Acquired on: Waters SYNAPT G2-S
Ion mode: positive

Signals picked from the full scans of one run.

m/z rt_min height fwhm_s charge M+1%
273.180 6.71 1.2e3 12 - -
141.066 6.71 9.3e2 6 - -
332.133 6.71 9.2e2 6 1 26
315.165 6.71 6.8e2 8 - -
410.102 6.71 5.3e2 8 - -
130.097 6.72 2.2e3 7 - -
286.175 6.72 1.3e3 9 1 19
610.180 6.72 7.7e2 31 - -
143.082 6.72 5.5e2 32 - -
208.096 6.72 4.9e2 7 - -
180.086 6.72 4.8e2 14 - -
272.160 6.72 4.6e2 5 - -
295.164 6.75 2.2e3 8 - -
163.060 6.75 2.2e3 7 - -
212.091 6.75 1.7e3 7 1 19
142.086 6.75 1.4e3 8 - -
296.163 6.75 1.1e3 12 - -
216.122 6.75 8.4e2 7 - -
360.149 6.75 8.2e2 5 - -
289.090 6.75 7.1e2 12 1 22
260.122 6.75 6.6e2 9 - -
270.063 6.77 2.2e3 7 - -
247.164 6.77 1.4e3 17 1 18
281.112 6.77 1.4e3 10 1 24
325.112 6.77 1.2e3 7 - -
298.091 6.77 9.1e2 6 - -
252.053 6.77 7.6e2 8 - -
120.081 6.77 4.9e2 23 - -
612.181 6.77 4.4e2 46 - -
508.271 6.77 4.4e2 7 - -
289.174 6.79 2.3e3 7 1 12
152.035 6.79 1.2e3 7 - -
258.096 6.79 1.0e3 9 - -
323.159 6.79 9.4e2 7 - -
242.112 6.79 5.8e2 20 - -
251.138 6.80 1.8e3 9 - -
347.095 6.80 1.0e3 8 - -
185.128 6.80 5.6e2 19 - -
147.076 6.80 5.2e2 16 - -
182.092 6.80 5.0e2 21 - -
526.173 6.82 2.2e3 8 - -
514.532 6.82 1.5e3 63 - -
162.054 6.82 1.1e3 5 - -
182.081 6.82 1.1e3 12 - -
213.123 6.82 9.0e2 34 - -
317.078 6.82 7.1e2 5 - -
302.085 6.82 6.4e2 8 - -
333.118 6.82 6.2e2 5 - -
178.950 6.82 5.1e2 4 - -
173.020 6.82 5.0e2 5 - -
548.106 6.82 4.4e2 4 - -
231.132 6.82 4.4e2 5 - -
247.057 6.82 4.3e2 14 - -
338.170 6.84 6.3e2 9 - -
311.158 6.86 1.2e3 7 1 27
305.160 6.86 1.2e3 9 - -
176.091 6.86 1.1e3 7 - -
254.101 6.86 8.3e2 18 - -
834.245 6.86 6.5e2 17 - -
219.047 6.86 6.5e2 7 - -
245.149 6.86 5.3e2 11 - -
246.108 6.86 4.9e2 8 - -
293.149 6.86 4.6e2 11 - -
154.050 6.87 2.0e3 6 - -
350.171 6.87 6.0e2 7 - -
117.055 6.87 5.0e2 8 - -
628.183 6.87 4.4e2 7 - -
169.060 6.89 2.1e3 20 - -
432.085 6.89 1.8e3 4 - -
283.128 6.89 1.7e3 7 - -
224.127 6.89 1.6e3 8 - -
448.058 6.89 1.6e3 5 - -
410.102 6.89 1.2e3 4 - -
519.113 6.89 9.1e2 17 - -
289.138 6.89 8.8e2 8 - -
189.032 6.89 8.1e2 17 - -
761.221 6.89 6.6e2 5 - -
307.077 6.89 5.0e2 6 - -
350.100 6.91 2.1e3 15 1 19
341.170 6.91 1.9e3 6 - -
453.142 6.91 1.3e3 20 - -
422.101 6.91 1.3e3 17 - -
230.113 6.91 1.2e3 16 - -
491.097 6.91 1.1e3 16 1 37
335.072 6.91 1.0e3 5 - -
196.096 6.91 9.1e2 12 - -
610.316 6.91 9.0e2 10 - -
100.076 6.91 6.7e2 11 - -
172.096 6.91 5.9e2 13 - -
342.189 6.91 5.0e2 9 - -
180.101 6.91 4.9e2 18 - -
407.182 6.92 1.8e3 9 - -
157.097 6.92 1.5e3 16 - -
201.123 6.92 1.4e3 26 - -
116.070 6.92 1.3e3 26 - -
158.092 6.92 9.8e2 9 - -
332.206 6.92 8.9e2 10 - -
115.087 6.92 7.2e2 18 - -
113.071 6.92 7.1e2 7 - -
204.140 6.92 6.5e2 6 - -
311.120 6.92 6.3e2 12 - -
214.118 6.92 4.9e2 15 - -
199.118 6.92 4.8e2 15 - -
149.026 6.94 2.4e3 8 - -
166.086 6.94 2.2e3 16 1 12
291.144 6.94 1.6e3 7 - -
166.053 6.94 1.4e3 18 - -
535.087 6.94 1.4e3 17 - -
362.216 6.94 1.2e3 9 - -
175.119 6.94 1.0e3 17 - -
276.155 6.94 6.7e2 9 - -
302.184 6.94 5.5e2 6 - -
112.087 6.94 4.7e2 7 - -
341.187 6.96 7.4e2 11 - -
188.035 6.98 5.6e2 15 - -
531.129 6.99 1.5e3 6 1 17
345.091 6.99 1.1e3 7 - -
333.115 6.99 7.7e2 9 - -
319.094 6.99 5.6e2 4 - -
171.065 7.02 2.4e3 6 - -
547.103 7.02 1.9e3 6 1 21
347.096 7.02 1.3e3 7 1 19
281.112 7.02 1.2e3 8 - -
311.074 7.02 5.5e2 5 - -
235.106 7.04 7.1e2 8 - -
177.129 7.04 4.6e2 8 - -
145.097 7.04 4.4e2 12 - -
497.131 7.06 1.2e3 10 - -
275.068 7.06 1.0e3 23 - -
271.059 7.06 7.9e2 6 - -
174.076 7.06 6.0e2 7 - -
132.011 7.06 5.9e2 9 - -
226.155 7.06 5.6e2 14 - -
243.065 7.06 5.5e2 6 - -
192.032 7.06 5.3e2 7 - -
350.170 7.06 4.7e2 5 - -
217.191 7.06 4.3e2 17 - -
140.107 7.07 1.2e3 14 - -
225.122 7.07 7.6e2 9 - -
132.102 7.07 5.9e2 26 - -
230.117 7.07 4.9e2 5 - -
175.081 7.07 4.7e2 5 - -
130.050 7.09 2.3e3 17 - -
173.092 7.09 1.4e3 36 1 14
227.091 7.09 8.4e2 8 - -
147.076 7.09 6.3e2 7 - -
296.065 7.11 1.0e3 10 - -
289.137 7.11 7.3e2 6 - -
459.087 7.11 5.7e2 5 - -
271.127 7.11 5.6e2 16 - -
256.081 7.11 5.5e2 7 - -
127.087 7.11 4.8e2 16 - -
187.107 7.12 2.3e3 8 - -
302.181 7.12 1.1e3 10 - -
475.125 7.12 9.6e2 3 - -
141.102 7.12 9.3e2 6 - -
229.129 7.12 6.5e2 13 - -
170.080 7.12 6.5e2 33 - -
251.138 7.12 5.6e2 7 - -
143.030 7.12 5.0e2 7 - -
379.119 7.14 1.7e3 17 1 20
114.066 7.14 5.6e2 15 - -
687.199 7.14 5.3e2 53 - -
332.205 7.16 1.1e3 6 - -
110.071 7.16 8.0e2 17 - -
162.055 7.16 7.6e2 13 - -
331.160 7.16 7.2e2 23 - -
243.144 7.16 4.3e2 20 - -
407.183 7.18 2.2e3 6 1 28
126.102 7.18 1.6e3 12 - -
362.216 7.18 1.5e3 6 1 22
128.071 7.18 1.2e3 18 1 13
156.076 7.18 5.7e2 15 - -
109.076 7.19 2.1e3 16 - -
168.065 7.19 2.0e3 7 1 15
233.149 7.19 1.3e3 10 - -
191.102 7.19 1.2e3 18 - -
332.094 7.19 1.1e3 9 1 19
330.191 7.19 6.2e2 7 - -
153.065 7.19 5.2e2 5 - -
126.055 7.21 1.4e3 18 1 13
210.076 7.21 1.2e3 6 - -
330.189 7.21 9.6e2 9 - -
247.128 7.23 1.8e3 6 - -
317.160 7.23 1.7e3 17 1 27
393.168 7.23 1.3e3 7 1 26
175.082 7.23 5.9e2 6 - -
147.044 7.23 5.3e2 21 - -
260.165 7.23 5.1e2 19 - -
197.081 7.24 6.7e2 10 - -
324.127 7.24 6.5e2 19 - -
279.133 7.24 6.1e2 7 - -
212.092 7.24 5.1e2 9 - -
172.071 7.24 4.5e2 8 - -
163.076 7.24 4.4e2 9 - -
707.222 7.26 7.9e2 10 - -
342.137 7.26 7.8e2 12 - -
267.642 7.26 5.9e2 8 - -
302.086 7.29 1.2e3 16 - -
175.144 7.29 9.5e2 16 - -
